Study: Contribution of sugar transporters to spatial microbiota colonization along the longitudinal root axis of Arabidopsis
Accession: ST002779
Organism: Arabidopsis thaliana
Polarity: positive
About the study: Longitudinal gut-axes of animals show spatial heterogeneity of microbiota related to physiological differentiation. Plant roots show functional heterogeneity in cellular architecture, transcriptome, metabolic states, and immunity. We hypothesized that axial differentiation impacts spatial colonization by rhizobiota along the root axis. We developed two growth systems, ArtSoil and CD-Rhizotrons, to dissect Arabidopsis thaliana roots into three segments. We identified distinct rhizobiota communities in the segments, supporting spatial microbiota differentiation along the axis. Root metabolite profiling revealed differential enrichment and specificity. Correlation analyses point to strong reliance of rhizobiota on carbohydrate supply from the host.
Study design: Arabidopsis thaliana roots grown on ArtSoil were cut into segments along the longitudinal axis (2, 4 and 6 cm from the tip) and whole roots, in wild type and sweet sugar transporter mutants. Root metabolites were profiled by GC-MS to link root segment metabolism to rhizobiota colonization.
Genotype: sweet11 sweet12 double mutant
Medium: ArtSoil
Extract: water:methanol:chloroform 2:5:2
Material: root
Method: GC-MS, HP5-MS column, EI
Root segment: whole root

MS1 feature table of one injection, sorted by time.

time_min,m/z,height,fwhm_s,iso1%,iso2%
8.20,87.0,9.7e3,2,-,-
8.20,132.0,7.1e3,2,-,-
8.20,204.1,5.5e3,2,-,-
8.20,114.0,3.7e3,2,-,-
8.20,157.0,3.2e3,2,-,-
8.20,86.0,3.0e3,6,-,-
8.20,99.0,2.4e4,2,-,-
8.20,186.1,7.0e3,2,23,-
8.20,64.0,3.5e3,2,-,-
8.20,101.0,3.0e3,2,-,-
8.20,116.0,2.6e3,2,-,-
8.21,155.0,9.6e3,2,-,-
8.21,110.0,6.4e3,2,-,-
8.21,96.0,2.7e3,4,-,-
8.22,156.0,3.7e3,2,-,-
8.23,85.1,1.7e4,2,-,-
8.23,141.1,3.9e3,2,-,-
8.23,98.0,3.3e3,2,-,-
8.26,100.0,8.2e3,3,-,-
8.26,144.0,3.6e3,2,-,-
8.26,248.1,1.0e4,2,20,10
8.28,101.0,7.4e3,2,-,-
8.28,89.0,4.3e3,3,-,-
8.28,61.0,4.2e3,2,-,-
8.28,152.1,4.1e3,2,-,-
8.28,90.0,4.0e3,2,-,-
8.28,104.0,2.9e3,2,-,-
8.28,205.1,2.8e3,2,-,-
8.28,116.1,2.2e4,1,-,-
8.28,103.0,1.1e4,2,-,-
8.28,88.0,3.6e3,2,-,-
8.28,145.0,3.5e3,2,-,-
8.28,95.0,2.6e3,2,-,-
8.32,98.1,4.0e3,3,-,-
8.33,194.0,6.8e3,2,-,-
8.33,228.0,3.5e3,1,-,-
8.33,241.0,5.1e3,2,-,-
8.34,110.0,1.8e4,1,-,-
8.34,336.0,1.1e4,1,25,11
8.34,227.0,3.0e3,1,-,-
8.34,242.0,2.5e3,2,-,-
8.34,211.0,2.5e3,2,23,16
8.36,155.1,4.1e3,2,20,-
8.36,112.1,3.8e3,2,-,-
8.36,113.1,6.4e3,2,-,-
8.38,217.1,4.7e3,2,24,13
8.40,140.1,3.7e3,2,-,-
8.42,209.0,3.2e3,2,18,-
8.43,80.0,2.1e4,2,-,-
8.43,115.0,2.0e4,2,-,-
8.43,66.1,1.9e4,2,-,-
8.43,119.1,1.8e4,2,13,-
8.43,105.1,1.6e4,2,-,-
8.43,159.1,1.4e4,3,-,-
8.43,128.0,1.3e4,2,-,-
8.43,64.1,1.2e4,2,-,-
8.43,145.1,8.5e3,2,-,-
8.43,160.1,4.6e3,2,-,-
8.43,63.0,3.3e3,2,-,-
8.43,143.0,3.0e3,3,-,-
8.43,89.0,2.9e3,4,-,-
8.43,129.1,1.1e4,4,-,-
8.43,104.0,4.2e3,3,-,-
8.45,158.0,7.6e3,2,-,-
8.45,114.1,6.7e3,2,-,-
8.45,112.1,2.8e3,2,-,-
8.45,88.0,2.7e3,2,-,-
8.45,144.0,1.9e4,2,-,-
8.45,103.0,1.7e4,2,-,-
8.45,100.0,1.7e4,2,-,-
8.45,146.1,1.4e4,2,-,-
8.45,219.1,1.3e4,1,20,12
8.45,234.1,1.1e4,1,18,11
8.45,80.5,7.3e3,1,-,-
8.45,113.1,7.3e3,2,-,-
8.45,118.0,6.4e3,3,-,-
8.45,101.0,4.1e3,2,-,-
8.45,98.0,4.1e3,3,-,-
8.45,188.0,3.9e3,1,-,-
8.45,102.0,3.6e3,3,-,-
8.45,61.0,3.2e3,3,-,-
8.45,99.1,1.2e4,2,-,-
8.45,70.1,1.1e4,2,-,-
8.45,97.1,4.3e3,2,-,-
8.45,83.1,3.7e3,2,-,-
8.45,140.1,3.0e3,2,-,-
8.46,84.1,1.2e4,2,-,-
8.46,141.1,9.7e3,2,-,-
8.46,155.1,6.7e3,2,-,-
8.46,66.9,3.0e3,4,-,-
8.46,157.1,2.9e3,2,-,-
8.48,229.0,3.0e3,2,-,-
8.49,228.0,9.4e3,1,-,-
8.51,171.1,4.4e3,2,-,-
8.51,211.1,4.0e3,2,21,-
8.52,103.0,9.7e3,2,-,-
8.52,82.1,4.4e3,1,-,-
8.53,186.0,1.3e4,1,19,-
8.57,87.0,4.6e3,2,-,-
8.57,115.0,2.6e3,2,-,-
